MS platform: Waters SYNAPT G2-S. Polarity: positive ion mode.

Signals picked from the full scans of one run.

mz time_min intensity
395.206 9.11 9.1e2
838.661 9.11 7.4e2
717.563 9.11 4.1e2
554.426 9.11 4.0e2
557.405 9.11 3.8e2
792.589 9.12 5.3e3
814.574 9.12 1.4e3
443.205 9.12 1.0e3
415.152 9.12 9.6e2
535.250 9.12 9.4e2
544.456 9.12 9.4e2
325.212 9.12 9.0e2
411.394 9.12 8.7e2
818.604 9.12 7.6e2
512.378 9.12 7.3e2
516.424 9.12 6.9e2
909.705 9.12 6.6e2
399.179 9.12 6.2e2
236.168 9.12 6.0e2
539.380 9.12 6.0e2
463.298 9.12 5.8e2
796.737 9.12 5.8e2
830.546 9.12 5.8e2
240.232 9.12 4.9e2
866.687 9.12 4.5e2
768.703 9.12 3.9e2
171.150 9.14 7.1e2
495.353 9.14 6.2e2
457.292 9.14 5.7e2
607.457 9.14 4.7e2
466.374 9.14 4.4e2
451.305 9.14 4.3e2
777.541 9.14 4.0e2
335.167 9.14 3.8e2
341.267 9.17 5.5e2
591.216 9.17 5.2e2
732.548 9.17 4.6e2
451.300 9.17 3.9e2
469.328 9.17 3.8e2
422.349 9.17 3.7e2
815.709 9.17 3.7e2
325.271 9.19 2.7e3
458.471 9.19 1.4e3
865.678 9.19 9.9e2
357.212 9.19 7.0e2
421.232 9.19 4.1e2
455.337 9.19 3.6e2
575.243 9.19 3.6e2
319.284 9.20 1.5e3
832.595 9.20 1.1e3
794.633 9.20 7.8e2
357.147 9.20 7.3e2
575.103 9.20 7.2e2
373.120 9.20 7.0e2
380.336 9.20 6.9e2
371.104 9.20 6.0e2
876.624 9.20 6.0e2
839.660 9.20 5.3e2
689.527 9.20 5.2e2
601.466 9.20 5.1e2
337.104 9.20 3.8e2
700.521 9.22 2.6e3
788.571 9.22 1.5e3
424.283 9.22 8.1e2
459.179 9.22 7.6e2
547.236 9.22 6.2e2
473.308 9.22 6.2e2
481.312 9.22 5.9e2
694.631 9.22 4.5e2
761.581 9.24 1.4e3
381.276 9.24 1.1e3
503.204 9.24 1.0e3
397.250 9.24 9.6e2
441.321 9.24 8.2e2
688.522 9.24 6.7e2
563.204 9.24 6.1e2
745.537 9.24 6.0e2
487.234 9.24 4.8e2
495.384 9.24 3.7e2
745.559 9.24 3.7e2
519.180 9.24 3.7e2
672.525 9.26 4.3e3
512.415 9.26 3.5e3
716.550 9.26 3.0e3
700.518 9.26 2.8e3
363.310 9.26 2.6e3
556.441 9.26 2.6e3
744.544 9.26 2.1e3
846.650 9.26 1.6e3
600.467 9.26 1.6e3
424.363 9.26 1.5e3
547.229 9.26 1.3e3
591.259 9.26 1.0e3
489.319 9.26 9.0e2
644.494 9.26 8.7e2
531.256 9.26 8.2e2
473.343 9.26 6.9e2
445.291 9.26 6.7e2
429.319 9.26 6.2e2
746.554 9.26 6.1e2
385.292 9.26 5.6e2
280.097 9.26 5.4e2
533.344 9.26 5.0e2
507.391 9.26 4.9e2
487.228 9.26 4.9e2
635.285 9.26 4.8e2
617.427 9.26 3.8e2
619.311 9.26 3.6e2
628.499 9.27 6.4e3
814.587 9.27 5.5e3
656.494 9.27 3.1e3
858.613 9.27 2.9e3
468.388 9.27 2.7e3
612.467 9.27 2.5e3
407.336 9.27 1.7e3
902.640 9.27 1.7e3
589.371 9.27 1.2e3
451.362 9.27 1.1e3
529.370 9.27 1.1e3
568.441 9.27 1.0e3
633.397 9.27 9.1e2
573.397 9.27 8.9e2
677.421 9.27 7.5e2
266.172 9.27 6.9e2
545.347 9.27 6.5e2
575.283 9.27 6.1e2
401.265 9.27 5.2e2
495.391 9.27 5.1e2
797.566 9.27 4.9e2
489.282 9.27 4.7e2
747.555 9.27 4.7e2
661.449 9.27 4.7e2
721.454 9.27 4.5e2
819.606 9.27 4.4e2
841.672 9.27 4.2e2
506.311 9.27 3.7e2
770.561 9.29 7.7e3
584.472 9.29 7.4e3
250.177 9.29 1.3e3
551.416 9.29 9.2e2
791.489 9.29 7.9e2
522.381 9.29 5.9e2
753.533 9.29 4.4e2
540.446 9.31 7.6e3
496.420 9.31 7.2e3
479.394 9.31 2.2e3
820.650 9.31 1.9e3
511.360 9.31 1.3e3
908.707 9.31 1.0e3
483.179 9.31 1.0e3
731.491 9.31 7.6e2
709.506 9.31 6.9e2
493.347 9.31 6.6e2
445.222 9.31 6.4e2
645.456 9.31 5.9e2
499.153 9.31 5.7e2
835.516 9.31 4.7e2
423.239 9.31 4.0e2
750.618 9.31 3.5e2
638.483 9.32 8.4e3
435.367 9.32 4.9e3
347.316 9.32 4.1e3
452.394 9.32 4.1e3
555.385 9.32 3.7e3
594.457 9.32 3.2e3
325.272 9.32 2.9e3
309.279 9.32 2.6e3
369.297 9.32 2.4e3
621.456 9.32 2.2e3
571.360 9.32 2.1e3
151.097 9.32 2.0e3
385.272 9.32 1.9e3
533.404 9.32 1.9e3
703.438 9.32 1.8e3
133.086 9.32 1.3e3
747.466 9.32 1.3e3
550.429 9.32 1.2e3
687.466 9.32 9.7e2
355.131 9.32 9.0e2
339.157 9.32 7.9e2
601.433 9.32 5.5e2
527.333 9.32 5.4e2
815.573 9.32 4.8e2
461.197 9.32 4.4e2
777.540 9.32 4.2e2
841.579 9.32 4.1e2
198.991 9.32 3.9e2
778.630 9.32 3.6e2
615.385 9.34 3.4e3
577.431 9.34 3.3e3
599.412 9.34 3.0e3
659.412 9.34 3.0e3
643.438 9.34 2.0e3
660.415 9.34 1.6e3
665.483 9.34 1.6e3
821.652 9.34 9.1e2
781.579 9.34 4.4e2
820.559 9.34 4.1e2
467.203 9.34 4.0e2
798.554 9.34 3.7e2
627.427 9.34 3.6e2
838.650 9.36 5.0e2
952.726 9.38 4.4e2
509.329 9.39 7.2e2
533.310 9.39 5.5e2
701.526 9.39 4.7e2
371.160 9.39 4.2e2
904.692 9.41 1.4e3
425.409 9.41 1.4e3
758.560 9.41 6.3e2
544.456 9.44 2.1e3
793.595 9.44 2.0e3
355.284 9.44 1.9e3
327.252 9.44 1.5e3
516.425 9.44 1.5e3
829.664 9.44 1.1e3
810.753 9.44 9.7e2
313.273 9.44 8.7e2
841.664 9.44 8.5e2
832.683 9.44 8.1e2
796.733 9.44 7.1e2
843.677 9.44 6.7e2
820.732 9.44 6.7e2
383.317 9.44 6.5e2
801.696 9.44 6.4e2
919.704 9.44 6.3e2
808.738 9.44 6.1e2
677.510 9.44 5.7e2
484.254 9.44 5.6e2
794.724 9.44 5.4e2
719.538 9.44 4.7e2
523.470 9.44 4.7e2
621.360 9.44 4.6e2
895.714 9.44 4.5e2
780.706 9.44 4.2e2
149.024 9.44 4.1e2
684.572 9.44 4.0e2
891.661 9.44 3.9e2
869.698 9.44 3.8e2
815.664 9.44 3.8e2
795.638 9.44 3.7e2
133.064 9.44 3.6e2
194.118 9.44 3.6e2
368.425 9.46 7.2e3
465.319 9.46 8.7e2
509.322 9.46 8.2e2
481.291 9.46 8.1e2
371.164 9.46 5.9e2
789.636 9.46 5.8e2
695.592 9.46 5.4e2
387.137 9.46 5.3e2
823.314 9.46 5.1e2
706.508 9.46 4.8e2
857.694 9.46 4.8e2
827.707 9.46 4.6e2
733.542 9.46 3.9e2
750.607 9.47 7.2e2
550.417 9.47 4.8e2
863.639 9.47 4.5e2
771.539 9.47 4.3e2
853.723 9.47 3.8e2
799.680 9.47 3.6e2
644.459 9.49 1.3e3
283.263 9.49 1.3e3
483.367 9.49 8.3e2
839.288 9.49 7.0e2
801.640 9.49 5.6e2
819.621 9.49 5.6e2
479.333 9.49 4.5e2
844.688 9.49 4.2e2
842.666 9.49 3.8e2
774.592 9.51 1.6e3
768.545 9.51 7.6e2
724.520 9.51 5.0e2
689.534 9.51 4.5e2
819.609 9.51 4.3e2
425.326 9.51 3.9e2
449.265 9.51 3.6e2
730.566 9.52 2.0e3
614.483 9.52 6.5e2
817.672 9.52 6.4e2
481.295 9.52 5.5e2
577.335 9.52 5.3e2
732.581 9.52 4.7e2
803.644 9.52 4.0e2
747.544 9.52 4.0e2
870.734 9.52 3.9e2
172.094 9.52 3.9e2
579.330 9.52 3.6e2
686.541 9.54 2.7e3
284.295 9.54 1.8e3
776.622 9.54 1.7e3
732.595 9.54 7.8e2
754.529 9.54 3.9e2
815.595 9.54 3.8e2
680.495 9.54 3.8e2
642.516 9.56 2.6e3
554.463 9.58 3.1e3
598.487 9.58 3.0e3
733.520 9.58 1.4e3
797.553 9.58 6.5e2
577.441 9.58 4.4e2
510.436 9.59 4.1e3
385.233 9.59 1.2e3
962.733 9.59 9.3e2
439.424 9.59 8.5e2
493.410 9.59 8.1e2
401.207 9.59 6.1e2
732.499 9.59 4.9e2
638.492 9.59 4.0e2
405.356 9.61 3.5e3
667.478 9.61 2.6e3
449.383 9.61 2.1e3
466.409 9.61 1.9e3
689.489 9.61 1.7e3
339.288 9.61 8.5e2
383.314 9.61 6.3e2
645.464 9.63 4.1e3
414.430 9.63 6.6e2
737.551 9.63 4.1e2
536.614 9.63 3.8e2
623.451 9.64 4.2e3
782.601 9.64 5.2e2
689.526 9.64 3.9e2
439.223 9.64 3.7e2
601.437 9.66 4.6e3
579.424 9.68 5.2e3
392.313 9.68 8.2e2
714.587 9.68 6.4e2
838.659 9.68 4.2e2
133.064 9.68 3.6e2
811.583 9.68 3.6e2
535.399 9.71 5.2e3
557.412 9.71 2.9e3
441.297 9.71 1.1e3
538.356 9.71 9.4e2
284.331 9.71 8.4e2
843.684 9.71 7.6e2
869.699 9.71 6.5e2
621.365 9.71 6.3e2
517.333 9.71 5.6e2
551.502 9.71 5.4e2
812.589 9.71 4.9e2
485.300 9.71 4.9e2
217.104 9.71 4.7e2
399.324 9.71 4.7e2
337.105 9.71 4.3e2
417.239 9.71 4.0e2
815.705 9.71 4.0e2
717.508 9.71 3.8e2
691.488 9.71 3.6e2
768.703 9.71 3.6e2
826.632 9.71 3.6e2
435.198 9.71 3.6e2
598.628 9.72 4.8e3
513.385 9.72 3.7e3
493.349 9.72 1.1e3
423.322 9.72 1.1e3
347.316 9.72 5.5e2
816.599 9.72 5.0e2
855.682 9.72 4.3e2
539.377 9.74 7.1e2
775.620 9.74 4.0e2
417.243 9.74 3.7e2
796.609 9.74 3.7e2
921.691 9.76 8.7e2
510.891 9.76 7.7e2
391.341 9.76 5.8e2
263.237 9.76 4.5e2
435.364 9.76 4.1e2
365.138 9.76 3.9e2
614.486 9.76 3.7e2
816.645 9.76 3.6e2
519.405 9.78 1.0e3
920.698 9.78 6.6e2
452.394 9.78 5.7e2
729.561 9.78 5.4e2
1020.772 9.78 4.8e2
593.348 9.78 4.5e2
733.604 9.78 3.7e2
832.636 9.79 2.5e3
688.493 9.79 2.4e3
584.472 9.79 1.1e3
496.419 9.79 6.9e2
677.513 9.79 4.8e2
864.667 9.79 4.8e2
309.278 9.79 3.9e2
788.610 9.81 3.3e3
540.446 9.81 1.4e3
793.596 9.81 1.1e3
628.499 9.81 7.3e2
772.577 9.81 6.0e2
811.587 9.81 5.2e2
414.272 9.81 5.0e2
593.417 9.81 4.3e2
838.641 9.81 3.8e2
621.455 9.81 3.7e2
596.472 9.81 3.7e2
745.589 9.83 1.1e3
645.458 9.83 8.9e2
